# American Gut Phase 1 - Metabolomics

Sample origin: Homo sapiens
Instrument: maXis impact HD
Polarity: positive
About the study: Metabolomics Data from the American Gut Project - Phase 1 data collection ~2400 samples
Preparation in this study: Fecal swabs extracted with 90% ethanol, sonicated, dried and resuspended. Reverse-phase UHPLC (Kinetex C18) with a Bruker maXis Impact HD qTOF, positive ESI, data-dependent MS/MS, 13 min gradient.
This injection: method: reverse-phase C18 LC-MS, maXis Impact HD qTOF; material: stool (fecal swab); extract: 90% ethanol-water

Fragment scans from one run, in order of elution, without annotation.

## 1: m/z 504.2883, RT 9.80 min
mz: [504.2891, 457.2786, 399.2355, 470.3394, 502.5015, 324.1709, 226.1261, 501.3323, 502.3826, 168.0766, 400.2324, 459.2275]
y: [100, 36, 32, 19, 19, 16, 14, 13, 13, 13, 11, 11]

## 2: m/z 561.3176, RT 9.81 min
mz: [559.3807, 559.5271, 310.3123, 124.0870, 457.2784, 515.3170, 516.3163, 241.1076, 558.5580, 225.1149, 282.2787, 461.7536, 559.5843, 485.4561, 199.1713, 259.2365, 389.2057, 310.2822, 440.9664, 469.3101, 228.2075, 473.2668, 559.3170, 479.3095, 255.8111, 309.3201, 503.3369, 558.3630]
y: [100, 14, 14, 14, 11, 10, 9, 9, 9, 8, 7, 7, 5, 5, 5, 5, 5, 4, 4, 4, 4, 4, 4, 4, 3, 3, 3, 3]

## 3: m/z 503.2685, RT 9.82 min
mz: [457.2798, 501.3794, 384.1364, 500.2580, 205.1045, 500.4679, 247.1624, 409.1053, 431.0727, 334.3424, 412.7054, 416.2265, 458.2902]
y: [100, 89, 36, 36, 33, 33, 32, 30, 29, 26, 23, 23, 22]

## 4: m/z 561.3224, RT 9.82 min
mz: [559.3773, 561.3237, 124.0898, 559.5152, 549.1378, 541.4045, 310.3120, 179.1188, 282.2766, 125.0888, 364.2588, 227.2069, 282.2395, 371.0744, 227.1755, 400.2425, 540.5407, 458.2750, 474.2678, 489.3693, 515.2719, 137.9235, 516.3231, 520.9946, 241.1010, 540.5132, 399.2344, 545.4241, 281.3059, 391.0702, 521.2632, 259.1163, 515.3179, 558.3830, 559.2371]
y: [100, 91, 36, 30, 8, 8, 8, 7, 7, 7, 7, 6, 6, 6, 5, 5, 5, 5, 5, 5, 4, 4, 4, 4, 4, 4, 4, 4, 3, 3, 3, 3, 3, 3, 3]

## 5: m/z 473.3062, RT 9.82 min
mz: [471.3273, 98.9840, 473.3129, 293.2613, 137.0139, 267.1773, 428.2637, 80.9522, 193.1231, 413.4081, 436.3648, 468.7193]
y: [100, 58, 46, 11, 9, 9, 9, 7, 7, 5, 5, 5]

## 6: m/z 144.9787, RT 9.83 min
mz: [121.9669, 131.9653, 123.9635]
y: [100, 13, 5]

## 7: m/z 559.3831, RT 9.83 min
mz: [559.3782, 87.0459, 557.3615, 333.2051, 538.5274, 192.0411, 175.1308, 515.3197, 125.0886, 186.1215, 552.3411, 266.2749, 557.4294, 124.0852, 367.0477, 183.0616, 517.3102, 457.3486, 151.1173, 272.2534, 195.0996, 459.2970, 177.1628, 199.1471, 256.2437, 497.2273, 516.3420, 479.3287, 555.2946, 284.2973]
y: [100, 40, 17, 14, 11, 10, 10, 10, 9, 9, 9, 8, 8, 7, 7, 7, 7, 6, 6, 6, 6, 6, 5, 5, 5, 5, 5, 5, 5, 4]

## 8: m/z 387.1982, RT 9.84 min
mz: [387.1982, 385.2542, 385.2845, 341.1883, 385.3570, 385.1811, 266.1347, 295.1976]
y: [100, 37, 19, 11, 6, 5, 4, 4]

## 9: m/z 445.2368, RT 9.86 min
mz: [445.2421, 443.3300, 400.2408, 397.1724, 251.0397, 399.2451, 99.1212, 240.1734, 80.9476, 393.8973, 377.3216, 227.1861, 398.9537, 430.1828, 443.4086, 442.3387]
y: [100, 32, 15, 7, 6, 6, 6, 6, 5, 5, 5, 5, 5, 5, 4, 4]

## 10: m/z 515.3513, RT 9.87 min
mz: [515.3572, 512.5078, 491.4942, 473.3617, 143.0217, 506.4308, 98.9850, 513.4914, 211.0997, 274.2713, 257.2751, 513.3755, 421.8905, 388.1172, 469.3178, 447.4122, 513.3353, 176.9573, 349.1175, 376.2869, 435.3487, 427.3030, 453.1865, 420.3994]
y: [100, 9, 9, 8, 8, 8, 7, 7, 7, 7, 6, 6, 6, 6, 5, 5, 5, 5, 5, 4, 4, 4, 4, 3]

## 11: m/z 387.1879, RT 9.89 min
mz: [341.1933, 385.2568, 371.2246, 381.2563, 325.3203, 385.3572, 385.2282, 340.3186, 216.9162]
y: [100, 65, 59, 54, 45, 34, 28, 27, 22]

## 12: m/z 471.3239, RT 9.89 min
mz: [471.3279, 177.1084, 469.3354, 98.9828, 115.0756, 430.9855]
y: [100, 8, 8, 7, 6, 5]

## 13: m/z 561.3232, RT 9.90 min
mz: [559.3796, 561.3310, 515.3173, 559.5299, 559.4292, 124.0714, 282.2800, 310.3136, 124.0377, 124.0925, 262.2097, 557.7028, 415.2271, 125.0731, 291.2048, 542.2939, 283.2647, 298.9720, 371.2325, 458.2544, 543.3038, 519.2580, 267.2879, 547.2831, 558.3799, 233.1216, 381.9907, 481.9743, 119.8478, 559.2560]
y: [100, 95, 15, 12, 10, 8, 8, 7, 6, 6, 5, 5, 5, 5, 5, 4, 4, 4, 4, 4, 4, 4, 3, 3, 3, 3, 3, 3, 3, 3]

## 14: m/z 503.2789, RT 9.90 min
mz: [457.2818, 343.1388, 437.1818, 119.0600, 223.1170, 463.0624, 464.9824, 174.0124, 278.2816, 456.3151]
y: [100, 30, 29, 27, 27, 25, 25, 23, 23, 20]

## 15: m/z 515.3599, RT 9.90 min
mz: [513.3726, 513.5146, 256.2697, 190.9051, 512.4984, 172.1405, 193.0825, 513.4095, 122.0149, 165.0566, 467.8271]
y: [100, 62, 50, 38, 38, 35, 35, 35, 33, 32, 30]

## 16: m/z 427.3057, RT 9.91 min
mz: [427.3045, 90.9776, 121.0656, 189.0884, 404.8317, 240.2335, 405.0038, 425.4538, 380.2949, 187.1129, 424.4874]
y: [100, 13, 10, 7, 7, 6, 6, 5, 4, 4, 4]

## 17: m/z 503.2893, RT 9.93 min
mz: [457.2815, 334.1814, 501.3502, 199.1352, 399.2241, 198.0740, 189.1176, 425.2912, 258.1125, 176.0369, 319.1897, 459.3399, 414.0259, 453.1459]
y: [100, 75, 60, 56, 41, 40, 38, 38, 35, 34, 34, 31, 26, 24]

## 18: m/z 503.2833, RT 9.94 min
mz: [503.2852, 501.3423, 357.1900, 457.2783, 245.1475, 325.2306, 441.3717, 350.8174, 501.4004, 501.2986, 364.9892]
y: [100, 15, 9, 8, 6, 6, 6, 5, 4, 4, 3]

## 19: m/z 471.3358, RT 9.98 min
mz: [469.3117, 265.1779, 132.0358, 233.1388, 289.0706, 427.2679, 165.0193, 98.9824, 428.3049, 417.2668, 469.2625]
y: [100, 96, 80, 80, 72, 64, 50, 48, 46, 42, 40]

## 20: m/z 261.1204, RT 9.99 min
mz: [217.0365, 90.9795]
y: [100, 92]

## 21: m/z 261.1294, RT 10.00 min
mz: [261.1310, 177.0918, 108.9885, 252.9171]
y: [100, 6, 6, 5]

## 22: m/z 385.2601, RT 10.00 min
mz: [383.2828, 341.1981, 338.3457, 303.3300, 80.9489, 338.3082, 267.1249, 299.2997, 339.3438, 217.1582, 299.1500, 137.1330, 345.2007]
y: [100, 79, 61, 55, 46, 44, 41, 31, 27, 24, 22, 21, 21]

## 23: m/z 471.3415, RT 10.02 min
mz: [469.3188, 427.3337, 469.2710, 120.0840, 139.9790, 159.0024, 402.9829, 428.9669, 303.1491, 468.2646, 468.3521, 235.1251, 247.2051, 379.2832, 353.1525, 409.1833, 80.9485]
y: [100, 69, 62, 56, 54, 54, 54, 52, 50, 50, 50, 48, 44, 40, 37, 37, 35]

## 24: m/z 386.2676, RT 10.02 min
mz: [341.1971, 90.9778, 219.0367, 371.2319, 384.2788, 283.1536, 173.0123, 208.9152, 367.2692, 278.0441, 342.2086, 340.3466, 366.2667, 139.1122, 368.6569, 338.3389]
y: [100, 70, 41, 41, 34, 33, 31, 31, 31, 29, 26, 25, 24, 23, 23, 20]

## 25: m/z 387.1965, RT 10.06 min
mz: [387.1960, 385.2600, 341.1962, 385.3576, 385.2946, 91.0566, 184.8787, 384.3986]
y: [100, 21, 15, 10, 9, 6, 5, 5]

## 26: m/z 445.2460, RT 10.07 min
mz: [445.2426, 443.2991, 443.3393, 399.2358, 90.9796, 430.0849, 226.1080, 377.0001, 400.4023, 333.1898, 400.2465, 295.0738, 299.1503, 407.9598, 404.9815, 210.0082, 341.1863, 164.9927, 385.2762]
y: [100, 19, 16, 10, 10, 9, 8, 8, 8, 7, 7, 6, 6, 6, 6, 5, 5, 4, 4]

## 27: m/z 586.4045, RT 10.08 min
mz: [586.3987, 284.2635, 582.8734, 319.1454, 583.3898, 584.4142, 203.1348, 177.1189, 311.3071, 528.3780, 583.8992, 255.2294, 256.2305, 371.0539, 81.0336, 525.5140, 583.2495, 283.2653, 125.1336, 333.1641, 405.2348, 417.2170, 386.9785, 271.1303, 511.3037, 446.1233, 583.4649, 320.1374, 469.3122, 449.2598, 346.9703]
y: [100, 19, 14, 14, 13, 12, 12, 11, 11, 11, 11, 10, 10, 10, 9, 9, 9, 8, 8, 8, 8, 8, 8, 7, 7, 7, 7, 7, 7, 6, 6]

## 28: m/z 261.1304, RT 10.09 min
mz: [261.1308, 243.8855, 116.9954, 178.0442]
y: [100, 8, 7, 6]

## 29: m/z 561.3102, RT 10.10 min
mz: [559.3799, 559.5171, 310.3131, 559.4346, 515.3290, 479.3256, 516.9075, 482.9631, 558.4053, 469.3283, 124.0883, 474.2824, 282.2780, 277.1990, 528.2521, 283.2573, 310.2727, 326.3189, 323.2273, 217.1067, 435.3690, 521.2665, 428.8402, 282.2424, 558.5507, 330.8486, 339.7483, 461.2455, 392.8766, 472.2987, 559.2449]
y: [100, 20, 18, 14, 13, 9, 9, 8, 8, 7, 6, 6, 6, 6, 6, 6, 6, 6, 5, 5, 5, 5, 5, 5, 5, 4, 4, 4, 4, 4, 4]

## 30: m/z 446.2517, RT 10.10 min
mz: [399.2465, 444.4176, 107.9692, 443.3344, 444.3096, 409.3460, 444.3543, 443.2999, 311.1731, 151.1456, 400.2403, 341.1804, 444.2653, 352.8043, 400.2014, 185.8900, 355.8333, 388.8916]
y: [100, 77, 59, 53, 52, 47, 47, 44, 41, 37, 34, 33, 31, 29, 27, 26, 23, 22]

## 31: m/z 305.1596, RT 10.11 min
mz: [305.1591, 113.0685, 146.9986, 282.0198, 259.1376, 169.0103, 176.8827, 215.0977, 236.8917]
y: [100, 10, 8, 8, 8, 6, 5, 5, 5]

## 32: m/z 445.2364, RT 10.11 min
mz: [445.2419, 443.3341, 443.3024, 399.2397, 369.7957, 361.0352, 203.1614, 342.1952, 442.4251, 357.1988, 403.9849, 284.2617, 282.3097, 400.2452, 401.2183, 400.2079, 409.3326, 424.4176]
y: [100, 33, 24, 17, 8, 7, 6, 6, 5, 5, 5, 4, 4, 4, 4, 4, 4, 4]

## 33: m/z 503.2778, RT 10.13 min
mz: [503.2842, 457.2809, 501.3181, 445.0076, 357.2634, 419.1523, 501.2865, 87.0589, 373.2310, 298.9244, 346.2680, 501.3758, 241.1102, 399.2430, 437.1920, 462.9868, 486.3346, 490.3230, 500.3514, 433.0077, 411.1559]
y: [100, 11, 7, 5, 4, 4, 4, 4, 4, 4, 4, 4, 3, 3, 3, 3, 3, 3, 3, 3, 3]

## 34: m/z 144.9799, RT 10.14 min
mz: [121.9663, 144.9834, 131.9624, 129.1377, 122.9681, 131.9442]
y: [100, 21, 11, 3, 3, 2]

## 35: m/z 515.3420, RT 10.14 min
mz: [513.3337, 513.3807, 283.2689, 304.9872, 513.5115, 512.5045, 256.2667, 407.9276, 345.2343, 489.7963, 147.0365, 360.0600, 487.3392, 427.3934, 443.3453, 437.2614]
y: [100, 75, 69, 68, 60, 46, 43, 43, 42, 37, 35, 34, 32, 31, 29, 28]

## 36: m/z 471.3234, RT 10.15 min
mz: [471.3289, 237.1116, 469.3141, 115.0559, 353.0902, 469.2810, 411.2303, 251.0556]
y: [100, 6, 6, 4, 4, 4, 3, 3]

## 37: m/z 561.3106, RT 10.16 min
mz: [559.3792, 282.2800, 515.3203, 559.5248, 457.2814, 310.3143, 386.0783, 183.1719, 158.9604, 559.4758, 551.9365, 541.5330, 195.1788, 416.2286, 134.0890, 556.3143, 458.2797, 542.5411, 393.2061, 430.9884, 479.3167, 330.8501, 470.3186, 558.3546, 559.1201, 412.2899, 516.3724, 388.2849]
y: [100, 19, 18, 16, 8, 8, 7, 6, 6, 6, 6, 6, 5, 5, 5, 5, 5, 5, 4, 4, 4, 4, 4, 4, 4, 3, 3, 3]

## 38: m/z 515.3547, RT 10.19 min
mz: [515.3569, 512.3937, 423.0308, 283.2711, 325.1791, 378.3951, 80.9512, 479.3159, 512.4833, 513.3483, 256.2583, 284.2845, 318.7943, 512.2982, 150.9313, 470.3217, 346.9663, 457.3509, 513.3984]
y: [100, 7, 6, 6, 5, 5, 5, 4, 4, 4, 4, 4, 4, 4, 4, 3, 3, 3, 3]

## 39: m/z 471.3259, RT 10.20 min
mz: [471.3281, 423.3417, 412.0671, 428.2845, 206.1942, 469.2486, 468.4663, 90.9760, 233.2201, 409.1582, 305.1233]
y: [100, 11, 10, 7, 6, 6, 6, 6, 5, 5, 3]

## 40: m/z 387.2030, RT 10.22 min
mz: [387.1992, 385.2564, 341.2095, 372.2241, 183.0639, 385.2159, 367.2854, 173.1015, 283.1508, 342.1969]
y: [100, 21, 10, 10, 7, 6, 5, 4, 4, 4]
